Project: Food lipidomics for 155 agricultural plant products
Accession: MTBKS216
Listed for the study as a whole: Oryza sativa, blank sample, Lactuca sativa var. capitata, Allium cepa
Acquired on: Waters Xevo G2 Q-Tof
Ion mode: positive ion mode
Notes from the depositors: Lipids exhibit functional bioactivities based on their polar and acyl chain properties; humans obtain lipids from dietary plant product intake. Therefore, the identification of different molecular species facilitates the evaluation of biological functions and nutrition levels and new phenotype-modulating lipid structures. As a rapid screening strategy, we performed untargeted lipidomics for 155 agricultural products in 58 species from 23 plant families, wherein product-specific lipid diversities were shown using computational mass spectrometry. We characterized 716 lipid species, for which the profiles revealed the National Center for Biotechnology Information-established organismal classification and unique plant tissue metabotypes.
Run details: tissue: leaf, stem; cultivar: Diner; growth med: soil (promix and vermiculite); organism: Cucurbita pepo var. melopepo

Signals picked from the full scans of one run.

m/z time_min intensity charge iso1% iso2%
147.927 0.05 4.9e2 - - -
171.144 0.05 3.4e2 - - -
118.090 0.06 3.1e2 - - -
144.978 0.08 1.1e3 - - -
155.975 0.09 4.6e2 - - -
149.930 0.10 9.8e2 - - -
182.986 0.10 5.3e2 - - -
241.203 0.10 3.1e2 - - -
188.953 0.11 6.6e2 - - -
170.121 0.12 6.9e2 - - -
155.972 0.13 3.9e2 - - -
182.981 0.16 3.6e2 - - -
146.981 0.17 6.9e2 - - -
155.102 0.18 3.4e2 - - -
170.128 0.18 7.4e2 - - -
141.961 0.19 3.2e2 - - -
155.973 0.19 4.5e2 - - -
203.050 0.22 6.6e2 - - -
744.278 0.25 4.1e2 - - -
677.285 0.25 3.2e2 - - -
420.187 0.26 1.5e3 - - -
335.110 0.26 9.7e2 - - -
194.120 0.26 7.2e2 - - -
434.198 0.26 6.5e2 - - -
127.038 0.26 4.1e2 - - -
212.114 0.26 4.0e2 - - -
321.130 0.26 4.0e2 - - -
180.089 0.26 4.0e2 - - -
457.119 0.26 8.3e2 - - -
335.106 0.26 7.7e2 - - -
239.149 0.26 7.0e2 - - -
277.105 0.26 6.7e2 - - -
122.926 0.26 6.4e2 - - -
139.914 0.26 5.9e2 - - -
165.050 0.26 5.0e2 - - -
292.052 0.26 4.7e2 - - -
112.088 0.26 3.4e2 - - -
186.083 0.26 3.1e2 - - -
176.011 0.27 1.5e3 - - -
104.107 0.27 1.0e3 - - -
203.053 0.27 8.0e2 - - -
190.955 0.27 4.3e2 - - -
203.114 0.27 4.0e2 - - -
134.117 0.27 3.7e2 - - -
122.921 0.27 3.4e2 - - -
439.145 0.27 3.1e2 - - -
150.056 0.27 3.0e2 - - -
233.076 0.27 1.1e3 - - -
150.078 0.27 9.2e2 - - -
595.156 0.27 7.2e2 - - -
235.080 0.27 5.1e2 - - -
172.132 0.27 4.2e2 - - -
176.937 0.27 3.9e2 - - -
321.111 0.27 3.9e2 - - -
596.172 0.27 3.5e2 - - -
157.083 0.27 3.2e2 - - -
130.159 0.28 1.2e3 - - -
449.110 0.28 1.0e3 - - -
219.026 0.28 9.1e2 - - -
256.131 0.28 5.8e2 - - -
238.093 0.28 5.0e2 - - -
231.099 0.28 4.8e2 - - -
151.095 0.28 4.1e2 - - -
123.057 0.28 3.1e2 - - -
195.125 0.28 9.6e2 - - -
309.105 0.28 6.7e2 - - -
135.101 0.28 6.2e2 - - -
381.075 0.28 5.9e2 - - -
457.128 0.28 5.1e2 - - -
409.173 0.28 4.4e2 - - -
557.151 0.28 3.8e2 - - -
241.084 0.28 3.8e2 - - -
130.049 0.28 3.0e2 - - -
227.153 0.29 7.5e2 - - -
434.213 0.29 6.2e2 - - -
189.052 0.29 6.1e2 - - -
170.069 0.29 5.9e2 - - -
194.116 0.29 5.8e2 - - -
117.092 0.29 4.7e2 - - -
241.073 0.29 4.5e2 - - -
163.058 0.29 3.3e2 - - -
295.093 0.29 3.3e2 - - -
273.105 0.29 3.1e2 - - -
279.065 0.29 1.1e3 - - -
240.149 0.29 9.3e2 - - -
115.075 0.29 7.5e2 - - -
170.126 0.29 6.5e2 - - -
595.177 0.29 6.0e2 - - -
145.049 0.29 4.4e2 - - -
557.166 0.29 4.3e2 - - -
210.089 0.29 4.2e2 - - -
389.155 0.29 3.3e2 - - -
136.061 0.29 3.2e2 - - -
190.097 0.29 1.0e3 - - -
238.094 0.29 5.5e2 - - -
107.048 0.29 5.4e2 - - -
169.084 0.29 5.3e2 - - -
179.021 0.29 4.2e2 - - -
182.984 0.29 4.2e2 - - -
195.097 0.29 3.8e2 - - -
